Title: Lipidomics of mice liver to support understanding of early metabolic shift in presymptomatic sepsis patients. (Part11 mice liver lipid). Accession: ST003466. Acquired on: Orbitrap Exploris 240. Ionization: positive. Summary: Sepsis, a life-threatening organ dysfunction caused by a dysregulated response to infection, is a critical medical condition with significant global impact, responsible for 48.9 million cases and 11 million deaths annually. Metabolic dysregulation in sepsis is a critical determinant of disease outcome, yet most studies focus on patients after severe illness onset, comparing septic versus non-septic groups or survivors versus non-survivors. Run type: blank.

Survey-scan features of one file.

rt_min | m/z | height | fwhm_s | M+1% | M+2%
0.57 | 288.922 | 9.7e5 | 4 | 5 | -
0.57 | 202.180 | 6.0e5 | 3 | 12 | -
0.57 | 226.951 | 5.2e5 | 2 | - | -
0.57 | 424.897 | 3.0e5 | 3 | - | -
0.57 | 388.254 | 2.7e5 | 3 | 22 | -
0.57 | 371.240 | 2.6e5 | 4 | 15 | -
0.57 | 492.884 | 2.3e5 | 3 | - | -
0.57 | 432.280 | 2.2e5 | 3 | 24 | -
0.58 | 217.105 | 3.6e5 | 3 | - | -
0.58 | 239.149 | 2.9e5 | 3 | 18 | -
0.58 | 283.175 | 2.2e5 | 4 | - | -
0.61 | 215.125 | 2.4e5 | 3 | - | -
0.62 | 218.211 | 5.3e6 | 3 | 14 | -
0.62 | 251.185 | 3.6e5 | 3 | - | -
0.62 | 273.167 | 2.9e5 | 3 | - | -
0.62 | 262.238 | 2.2e5 | 3 | - | -
0.63 | 234.206 | 8.0e6 | 3 | 12 | -
0.63 | 219.174 | 1.5e6 | 4 | 17 | -
0.63 | 298.217 | 9.6e5 | 3 | 24 | -
0.63 | 309.227 | 4.6e5 | 3 | - | -
0.64 | 232.191 | 2.7e5 | 4 | 13 | -
0.65 | 216.196 | 6.4e5 | 3 | - | -
0.65 | 292.264 | 5.8e5 | 3 | 19 | -
0.68 | 246.243 | 3.8e6 | 3 | 16 | -
0.70 | 262.238 | 5.2e6 | 3 | 15 | 1
0.70 | 202.217 | 1.4e6 | 3 | 13 | -
0.74 | 244.227 | 4.9e5 | 3 | 17 | -
0.74 | 415.212 | 4.9e5 | 7 | 28 | -
0.74 | 488.301 | 4.6e5 | 5 | 29 | -
0.74 | 460.269 | 4.4e5 | 7 | 29 | -
0.74 | 202.180 | 3.0e5 | 3 | - | -
0.78 | 318.300 | 3.1e5 | 3 | - | -
0.79 | 274.274 | 1.3e7 | 3 | 19 | 2
0.80 | 214.918 | 3.3e5 | 228 | - | -
0.80 | 334.295 | 2.5e5 | 3 | - | -
0.81 | 230.248 | 4.8e6 | 3 | 14 | 1
0.82 | 290.269 | 1.3e7 | 3 | 17 | 2
0.85 | 288.253 | 2.2e5 | 8 | 19 | 32
0.86 | 288.290 | 4.6e5 | 5 | 18 | -
0.89 | 272.258 | 1.1e6 | 3 | 16 | -
0.89 | 254.248 | 2.2e5 | 3 | - | -
0.92 | 304.285 | 5.3e5 | 4 | 21 | -
0.97 | 302.305 | 7.4e5 | 3 | 18 | -
1.01 | 258.279 | 3.0e5 | 3 | 14 | -
1.04 | 318.300 | 5.5e5 | 4 | 20 | -
1.06 | 297.082 | 9.7e5 | 3 | - | -
1.06 | 223.064 | 7.1e5 | 3 | - | -
1.06 | 389.112 | 5.5e5 | 3 | 29 | 16
1.06 | 434.170 | 4.5e5 | 3 | 34 | 22
1.06 | 299.062 | 4.3e5 | 3 | - | -
1.06 | 411.094 | 4.1e5 | 3 | 34 | 19
1.06 | 427.068 | 2.7e5 | 3 | 34 | 24
1.06 | 298.082 | 2.2e5 | 3 | - | -
1.15 | 258.243 | 6.6e5 | 4 | 15 | -
1.27 | 232.928 | 2.2e5 | 154 | - | -
1.39 | 402.358 | 2.3e5 | 4 | 21 | -
1.40 | 529.399 | 7.0e6 | 4 | 28 | 5
1.41 | 463.131 | 1.8e6 | 3 | 38 | 27
1.41 | 371.101 | 9.6e5 | 4 | 34 | 20
1.41 | 508.189 | 9.1e5 | 3 | 41 | 26
1.41 | 297.082 | 8.1e5 | 3 | - | -
1.41 | 445.120 | 6.8e5 | 4 | 47 | 20
1.41 | 223.064 | 6.7e5 | 4 | - | -
1.41 | 528.392 | 4.0e5 | 4 | - | -
1.41 | 485.113 | 3.7e5 | 3 | 30 | 24
1.41 | 480.157 | 3.7e5 | 3 | 33 | 23
1.41 | 299.062 | 3.2e5 | 4 | 23 | 10
1.41 | 501.087 | 2.6e5 | 3 | 38 | 25
1.46 | 487.353 | 3.5e5 | 3 | 25 | -
1.53 | 282.905 | 3.6e5 | 770 | 12 | -
1.55 | 654.332 | 1.0e7 | 3 | 37 | 8
1.55 | 682.363 | 5.0e6 | 3 | 38 | 9
1.55 | 710.395 | 4.9e6 | 3 | 41 | 11
1.55 | 637.305 | 3.1e6 | 3 | 39 | 7
1.55 | 680.348 | 7.4e5 | 3 | 44 | -
1.55 | 659.287 | 4.2e5 | 3 | 42 | -
1.55 | 675.262 | 2.3e5 | 3 | - | -
1.57 | 696.379 | 1.2e6 | 3 | 38 | 8
1.66 | 219.174 | 2.8e5 | 9 | 10 | -
1.99 | 554.176 | 2.5e6 | 3 | 48 | 32
1.99 | 371.101 | 2.5e6 | 4 | 29 | 16
1.99 | 582.208 | 6.1e5 | 4 | 60 | 32
1.99 | 537.149 | 6.0e5 | 3 | 46 | 30
1.99 | 519.139 | 2.4e5 | 3 | 54 | 31
2.06 | 270.316 | 4.6e5 | 4 | 17 | -
2.91 | 628.195 | 3.5e6 | 4 | 55 | 44
2.91 | 371.101 | 4.8e5 | 7 | 30 | 15
2.91 | 656.227 | 3.7e5 | 4 | 62 | 43
2.91 | 223.064 | 3.4e5 | 5 | - | -
3.22 | 445.120 | 2.9e5 | 5 | 42 | 26
3.22 | 522.204 | 2.2e5 | 3 | 51 | 28
3.37 | 521.118 | 6.3e5 | 5 | 54 | 32
3.37 | 539.145 | 4.3e5 | 9 | - | -
3.37 | 540.143 | 2.9e5 | 9 | 41 | 14
3.37 | 299.062 | 2.6e5 | 5 | - | -
3.45 | 538.145 | 8.9e5 | 9 | - | -
3.56 | 538.145 | 6.1e5 | 3 | 46 | 33
3.56 | 521.118 | 4.7e5 | 3 | 45 | 32
3.73 | 702.214 | 4.6e6 | 4 | 63 | 51
3.73 | 730.245 | 3.5e5 | 5 | 67 | 56
3.91 | 338.342 | 4.6e5 | 5 | 23 | -
4.14 | 596.223 | 3.7e5 | 4 | 48 | 31
4.34 | 595.137 | 2.3e5 | 7 | - | -
4.36 | 613.164 | 8.9e5 | 9 | - | -
4.36 | 614.162 | 6.7e5 | 9 | - | -
4.39 | 612.163 | 1.6e6 | 9 | - | -
4.40 | 615.162 | 2.9e5 | 9 | - | -
4.49 | 822.481 | 2.4e5 | 5 | 54 | 26
4.75 | 776.232 | 2.7e6 | 5 | 74 | 61
4.75 | 804.264 | 2.4e5 | 5 | - | -
5.40 | 640.195 | 4.2e5 | 6 | 60 | 44
5.41 | 670.242 | 2.5e5 | 5 | 60 | 42
5.72 | 686.182 | 1.0e6 | 10 | 68 | 52
6.15 | 850.251 | 1.6e6 | 6 | 81 | 70
6.57 | 759.589 | 3.8e5 | 7 | 45 | 12
6.99 | 738.647 | 1.8e6 | 9 | 43 | 12
7.17 | 714.214 | 2.8e5 | 9 | 64 | 53
7.20 | 536.166 | 6.5e5 | 7 | 52 | 31
7.55 | 760.199 | 3.0e5 | 17 | - | -
7.56 | 761.201 | 2.4e5 | 16 | - | -
8.04 | 924.270 | 9.8e5 | 8 | 81 | 73
8.14 | 775.596 | 4.6e5 | 9 | 42 | 12
8.15 | 753.613 | 1.5e7 | 10 | 46 | 12
8.16 | 752.607 | 9.7e5 | 10 | - | -
9.19 | 490.426 | 4.7e5 | 9 | 36 | 7
9.19 | 546.488 | 4.2e5 | 9 | 38 | 9
9.19 | 473.399 | 2.7e5 | 8 | 32 | -
9.20 | 518.457 | 3.5e5 | 8 | 42 | -
9.54 | 610.184 | 6.5e5 | 9 | 57 | 41
10.51 | 998.288 | 5.6e5 | 11 | 94 | 89
10.52 | 708.512 | 9.6e5 | 61 | 53 | 13
10.53 | 663.454 | 9.0e5 | 69 | 50 | 12
10.53 | 722.528 | 4.0e5 | 68 | 70 | -
10.54 | 680.480 | 6.1e5 | 67 | 47 | 13
10.54 | 685.436 | 2.6e5 | 63 | 57 | -
10.55 | 736.543 | 2.8e6 | 71 | 53 | -
12.23 | 684.203 | 3.2e5 | 17 | 68 | 48
13.14 | 776.322 | 2.4e5 | 7 | - | -
13.16 | 1082.052 | 2.9e5 | 5 | 99 | -
13.16 | 869.249 | 2.9e5 | 7 | - | -
13.16 | 807.460 | 2.6e5 | 5 | - | -
13.16 | 739.795 | 2.5e5 | 5 | - | -
13.16 | 767.727 | 2.4e5 | 5 | - | -
13.16 | 801.836 | 2.3e5 | 3 | - | -
13.17 | 752.558 | 4.4e5 | 16 | 66 | -
13.17 | 755.556 | 4.3e5 | 14 | - | -
13.17 | 758.057 | 4.0e5 | 5 | - | -
13.17 | 804.087 | 3.9e5 | 3 | - | -
13.17 | 869.647 | 3.9e5 | 16 | - | -
13.17 | 1082.302 | 3.6e5 | 10 | - | -
13.17 | 721.203 | 3.3e5 | 8 | 74 | -
13.17 | 745.879 | 2.8e5 | 5 | - | -
13.17 | 760.553 | 2.8e5 | 7 | - | -
13.17 | 484.385 | 2.4e5 | 13 | - | -
13.17 | 662.498 | 2.3e5 | 6 | - | -
13.17 | 842.618 | 2.2e5 | 5 | - | -
13.19 | 1072.308 | 1.8e6 | 4 | 96 | 85
13.19 | 798.210 | 3.9e5 | 5 | - | -
13.19 | 782.076 | 3.8e5 | 9 | - | -
13.19 | 570.458 | 3.4e5 | 20 | - | -
13.19 | 1096.813 | 3.2e5 | 7 | - | -
13.19 | 512.416 | 3.2e5 | 12 | - | -
13.19 | 869.447 | 3.0e5 | 5 | - | -
13.19 | 711.525 | 2.8e5 | 5 | - | -
13.19 | 817.275 | 2.7e5 | 8 | - | -
13.19 | 770.064 | 2.3e5 | 7 | - | -
13.19 | 556.442 | 2.3e5 | 15 | - | -
13.20 | 739.549 | 4.8e5 | 12 | - | -
13.20 | 772.692 | 3.7e5 | 6 | - | -
13.20 | 438.379 | 3.7e5 | 28 | - | -
13.20 | 1097.063 | 3.4e5 | 4 | - | -
13.20 | 792.705 | 3.4e5 | 8 | - | -
13.20 | 838.616 | 3.4e5 | 14 | - | -
13.20 | 361.366 | 3.2e5 | 16 | - | -
13.20 | 752.887 | 2.9e5 | 5 | - | -
13.20 | 837.288 | 2.6e5 | 4 | - | -
13.20 | 736.042 | 2.5e5 | 6 | - | -
13.20 | 682.179 | 2.4e5 | 8 | - | -
13.20 | 710.520 | 2.2e5 | 7 | - | -
13.20 | 881.457 | 2.2e5 | 4 | - | -
13.21 | 482.405 | 4.7e5 | 22 | - | -
13.21 | 807.594 | 4.6e5 | 8 | - | -
13.21 | 760.058 | 4.5e5 | 5 | - | -
13.21 | 778.578 | 4.2e5 | 16 | - | -
13.21 | 836.618 | 4.1e5 | 12 | - | -
13.21 | 818.598 | 3.7e5 | 7 | - | -
13.21 | 720.873 | 3.5e5 | 9 | - | -
13.21 | 820.603 | 2.9e5 | 11 | 72 | -
13.21 | 737.389 | 2.7e5 | 7 | - | -
13.21 | 304.300 | 2.6e5 | 18 | - | -
13.21 | 769.896 | 2.4e5 | 7 | - | -
13.21 | 752.681 | 2.3e5 | 6 | - | -
13.21 | 799.085 | 2.3e5 | 8 | - | -
13.21 | 765.438 | 2.2e5 | 8 | - | -
13.22 | 767.065 | 5.0e5 | 10 | - | -
13.22 | 741.549 | 4.9e5 | 11 | 49 | -
13.22 | 811.097 | 4.7e5 | 10 | - | -
13.22 | 786.578 | 4.6e5 | 15 | - | -
13.22 | 812.597 | 4.6e5 | 10 | 68 | -
13.22 | 735.542 | 4.3e5 | 11 | 68 | -
13.22 | 748.807 | 4.2e5 | 7 | - | -
13.22 | 780.073 | 4.0e5 | 4 | - | -
13.22 | 714.526 | 3.9e5 | 8 | - | -
13.22 | 893.070 | 3.6e5 | 4 | - | -
13.22 | 788.955 | 3.4e5 | 11 | - | -
13.22 | 892.866 | 3.4e5 | 3 | - | -
13.22 | 812.846 | 3.4e5 | 3 | - | -
13.22 | 880.855 | 3.0e5 | 5 | - | -
13.22 | 759.233 | 3.0e5 | 6 | - | -
13.22 | 905.660 | 2.9e5 | 7 | - | -
13.22 | 468.390 | 2.9e5 | 24 | - | -
13.22 | 777.235 | 2.7e5 | 7 | - | -
13.22 | 893.661 | 2.6e5 | 8 | - | -
13.22 | 743.046 | 2.3e5 | 5 | - | -
13.22 | 424.363 | 2.3e5 | 13 | - | -
13.23 | 781.577 | 7.7e5 | 11 | - | -
13.23 | 799.589 | 7.4e5 | 11 | 51 | -
13.23 | 624.237 | 6.0e5 | 14 | - | -
13.23 | 789.080 | 5.2e5 | 15 | 54 | -
13.23 | 809.094 | 5.2e5 | 10 | - | -
13.23 | 776.196 | 5.0e5 | 5 | - | -
13.23 | 765.062 | 4.9e5 | 10 | - | -
13.23 | 794.584 | 4.7e5 | 16 | - | -
13.23 | 526.431 | 4.4e5 | 21 | - | -
13.23 | 875.648 | 4.2e5 | 14 | - | -
13.23 | 791.584 | 4.2e5 | 9 | - | -
13.23 | 787.204 | 4.2e5 | 6 | - | -
13.23 | 786.829 | 3.8e5 | 7 | - | -
13.23 | 781.701 | 3.8e5 | 8 | - | -
13.23 | 718.532 | 3.7e5 | 7 | - | -
13.23 | 1125.582 | 3.7e5 | 6 | 107 | -
13.23 | 724.535 | 3.6e5 | 9 | - | -
13.23 | 779.696 | 3.6e5 | 5 | - | -
13.23 | 764.896 | 3.6e5 | 11 | 87 | -
13.23 | 847.620 | 3.4e5 | 10 | - | -
13.23 | 1111.322 | 3.2e5 | 12 | 82 | -
13.23 | 845.618 | 3.1e5 | 7 | - | -
13.23 | 1111.074 | 2.9e5 | 5 | - | -
13.23 | 734.543 | 2.9e5 | 11 | - | -
13.23 | 838.239 | 2.8e5 | 4 | - | -
13.23 | 875.984 | 2.8e5 | 6 | - | -
13.23 | 712.525 | 2.7e5 | 9 | - | -
13.23 | 835.617 | 2.7e5 | 7 | - | -
13.23 | 749.837 | 2.5e5 | 7 | - | -
13.23 | 984.723 | 2.5e5 | 6 | - | -
13.23 | 278.893 | 2.3e5 | 10 | - | -
13.24 | 722.528 | 1.2e6 | 66 | - | -
13.24 | 803.590 | 8.3e5 | 12 | - | -
13.24 | 743.548 | 7.8e5 | 11 | - | -
13.24 | 763.067 | 6.4e5 | 10 | 77 | -
13.24 | 730.539 | 6.1e5 | 9 | - | -
13.24 | 740.549 | 6.1e5 | 10 | - | -
13.24 | 819.852 | 5.7e5 | 7 | - | -
13.24 | 748.440 | 5.7e5 | 7 | - | -
13.24 | 795.963 | 5.6e5 | 7 | - | -
13.24 | 814.347 | 5.1e5 | 8 | - | -
13.24 | 727.540 | 5.1e5 | 6 | 64 | -
13.24 | 794.459 | 5.0e5 | 9 | - | -
13.24 | 763.312 | 4.8e5 | 6 | - | -
13.24 | 781.452 | 4.7e5 | 9 | - | -
13.24 | 788.831 | 4.6e5 | 4 | - | -
13.24 | 794.334 | 4.4e5 | 9 | - | -
13.24 | 720.536 | 4.4e5 | 12 | - | -
13.24 | 827.357 | 4.2e5 | 6 | - | -
13.24 | 763.189 | 4.1e5 | 3 | - | -
13.24 | 856.634 | 4.1e5 | 7 | 84 | -
13.24 | 781.323 | 4.0e5 | 3 | 93 | -
13.24 | 840.119 | 4.0e5 | 10 | - | -
13.24 | 755.222 | 3.6e5 | 5 | - | -
13.24 | 747.057 | 3.4e5 | 5 | 113 | -
13.24 | 812.722 | 3.4e5 | 7 | - | -
13.24 | 881.258 | 3.3e5 | 6 | - | -
13.24 | 830.984 | 3.2e5 | 8 | - | -
13.24 | 849.626 | 2.9e5 | 9 | - | -
13.24 | 882.646 | 2.7e5 | 7 | - | -
13.24 | 747.222 | 2.7e5 | 8 | 146 | -
13.24 | 934.026 | 2.5e5 | 6 | - | -
13.25 | 748.553 | 6.6e5 | 11 | 52 | -
13.25 | 796.087 | 6.3e5 | 10 | - | -
13.25 | 892.661 | 6.0e5 | 10 | - | -
13.25 | 832.610 | 6.0e5 | 14 | - | -
13.25 | 808.720 | 5.9e5 | 6 | - | -
13.25 | 1125.832 | 5.9e5 | 9 | - | -
13.25 | 796.335 | 5.7e5 | 10 | - | -
13.25 | 808.845 | 5.6e5 | 7 | - | -
13.25 | 770.568 | 5.3e5 | 7 | 42 | -
13.25 | 828.858 | 5.2e5 | 6 | - | -
13.25 | 759.895 | 5.2e5 | 11 | - | -
13.25 | 808.969 | 5.0e5 | 10 | - | -
13.25 | 777.947 | 4.7e5 | 8 | - | -
13.25 | 807.218 | 4.5e5 | 6 | - | -
13.25 | 801.711 | 4.4e5 | 7 | - | -
13.25 | 815.600 | 4.4e5 | 17 | 159 | -
13.25 | 788.706 | 4.1e5 | 5 | - | -
13.25 | 765.188 | 4.1e5 | 5 | - | -
13.25 | 762.562 | 3.9e5 | 18 | - | -
13.25 | 867.637 | 3.8e5 | 14 | - | -
13.25 | 737.101 | 3.7e5 | 5 | - | -
13.25 | 742.102 | 3.5e5 | 7 | - | -
13.25 | 769.066 | 3.5e5 | 9 | - | -
13.25 | 854.627 | 3.5e5 | 11 | - | -
13.25 | 904.473 | 3.2e5 | 9 | - | -
13.25 | 770.817 | 3.2e5 | 9 | - | -
13.25 | 754.307 | 2.9e5 | 5 | - | -
13.25 | 533.280 | 2.3e5 | 10 | - | -
13.26 | 745.548 | 7.3e5 | 10 | - | -
13.26 | 821.604 | 6.8e5 | 8 | - | -
13.26 | 756.561 | 6.7e5 | 9 | 54 | 55
13.26 | 768.011 | 6.6e5 | 5 | - | -
13.26 | 836.113 | 6.5e5 | 7 | - | -
13.26 | 776.075 | 6.4e5 | 10 | 83 | -
13.26 | 803.470 | 6.3e5 | 10 | - | -
13.26 | 772.788 | 6.0e5 | 6 | - | -
13.26 | 816.224 | 5.7e5 | 6 | - | -
13.26 | 787.079 | 5.6e5 | 10 | - | -
13.26 | 783.453 | 5.3e5 | 8 | - | -
13.26 | 805.593 | 5.2e5 | 11 | - | -
13.26 | 916.085 | 5.0e5 | 6 | - | -
13.26 | 807.094 | 4.9e5 | 10 | - | -
13.26 | 790.703 | 4.8e5 | 10 | - | -
13.26 | 825.356 | 4.8e5 | 7 | - | -
13.26 | 828.609 | 4.8e5 | 11 | 70 | -
13.26 | 827.607 | 4.7e5 | 13 | - | -
13.26 | 817.851 | 4.6e5 | 10 | - | -
13.26 | 846.625 | 4.5e5 | 12 | - | -
13.26 | 746.889 | 4.5e5 | 10 | - | -
13.26 | 755.110 | 4.5e5 | 5 | - | -
13.26 | 848.998 | 4.2e5 | 3 | - | -
13.26 | 733.986 | 4.2e5 | 5 | - | -
13.26 | 828.984 | 4.2e5 | 5 | - | -
13.26 | 1140.592 | 4.2e5 | 6 | - | -
13.26 | 832.736 | 3.9e5 | 6 | - | -
13.26 | 766.410 | 3.9e5 | 3 | - | -
13.26 | 777.697 | 3.9e5 | 5 | - | -
13.26 | 767.191 | 3.9e5 | 7 | - | -
13.26 | 725.868 | 3.8e5 | 6 | - | -
13.26 | 888.651 | 3.8e5 | 13 | - | -
13.26 | 772.902 | 3.8e5 | 8 | - | -
13.26 | 763.438 | 3.8e5 | 11 | - | -
13.26 | 745.437 | 3.8e5 | 5 | - | -
13.26 | 881.057 | 3.7e5 | 9 | - | -
13.26 | 915.882 | 3.5e5 | 3 | - | -
13.26 | 814.722 | 3.2e5 | 8 | - | -
13.26 | 751.887 | 3.2e5 | 8 | - | -
13.26 | 831.109 | 3.1e5 | 5 | - | -
13.26 | 836.237 | 3.1e5 | 7 | - | -
13.26 | 841.867 | 3.0e5 | 5 | - | -
13.26 | 704.518 | 2.9e5 | 11 | - | -
13.26 | 878.646 | 2.8e5 | 9 | - | -
13.26 | 732.207 | 2.7e5 | 5 | 173 | -
13.26 | 914.346 | 2.7e5 | 9 | 97 | -
13.27 | 790.583 | 9.6e5 | 6 | - | -
13.27 | 779.241 | 7.1e5 | 8 | 113 | -
13.27 | 774.237 | 6.6e5 | 7 | 132 | -
13.27 | 823.355 | 6.0e5 | 5 | - | -
13.27 | 810.847 | 5.9e5 | 7 | - | -
13.27 | 856.253 | 5.6e5 | 6 | - | -
13.27 | 803.215 | 5.4e5 | 7 | 64 | -
13.27 | 756.446 | 5.3e5 | 7 | - | -
13.27 | 803.092 | 5.3e5 | 8 | - | -
13.27 | 785.690 | 5.3e5 | 7 | - | -
13.27 | 797.587 | 5.3e5 | 14 | 87 | -
13.27 | 780.574 | 5.1e5 | 9 | 81 | -
13.27 | 834.617 | 5.1e5 | 14 | - | -
13.27 | 763.118 | 5.1e5 | 6 | - | -
13.27 | 832.363 | 5.0e5 | 6 | - | -
13.27 | 799.711 | 5.0e5 | 13 | - | -
13.27 | 785.078 | 4.8e5 | 9 | - | -
13.27 | 848.871 | 4.7e5 | 3 | - | -
13.27 | 841.618 | 4.7e5 | 7 | - | -
13.27 | 785.203 | 4.7e5 | 9 | - | -
13.27 | 816.350 | 4.4e5 | 7 | - | -
13.27 | 865.504 | 4.4e5 | 3 | - | -
13.27 | 750.108 | 4.3e5 | 8 | 83 | -
13.27 | 838.114 | 4.3e5 | 9 | - | -
13.27 | 965.711 | 4.3e5 | 5 | - | -
13.27 | 750.219 | 4.3e5 | 9 | 144 | -
13.27 | 754.890 | 4.3e5 | 7 | - | -
13.27 | 915.678 | 4.1e5 | 10 | - | -
13.27 | 828.734 | 4.0e5 | 7 | - | -
13.27 | 837.865 | 4.0e5 | 9 | - | -
13.27 | 763.006 | 3.9e5 | 5 | - | -
13.27 | 868.639 | 3.8e5 | 5 | 91 | -
13.27 | 856.128 | 3.7e5 | 6 | - | -
13.27 | 771.011 | 3.6e5 | 8 | - | -
13.27 | 779.353 | 3.6e5 | 4 | - | -
13.27 | 774.126 | 3.4e5 | 7 | - | -
13.27 | 868.887 | 3.4e5 | 3 | - | -
13.27 | 768.122 | 3.3e5 | 7 | - | -
13.27 | 801.841 | 3.2e5 | 3 | - | -
13.27 | 881.648 | 3.1e5 | 9 | - | -
13.27 | 972.720 | 3.1e5 | 7 | - | -
13.27 | 738.657 | 3.1e5 | 5 | - | -
13.27 | 745.051 | 3.0e5 | 5 | - | -
13.27 | 496.421 | 3.0e5 | 20 | - | -
13.27 | 735.652 | 2.9e5 | 8 | - | -
13.27 | 896.802 | 2.8e5 | 5 | - | -
13.27 | 540.447 | 2.7e5 | 13 | - | -
13.27 | 738.878 | 2.6e5 | 5 | - | -
13.28 | 202.078 | 1.3e6 | 28 | - | -
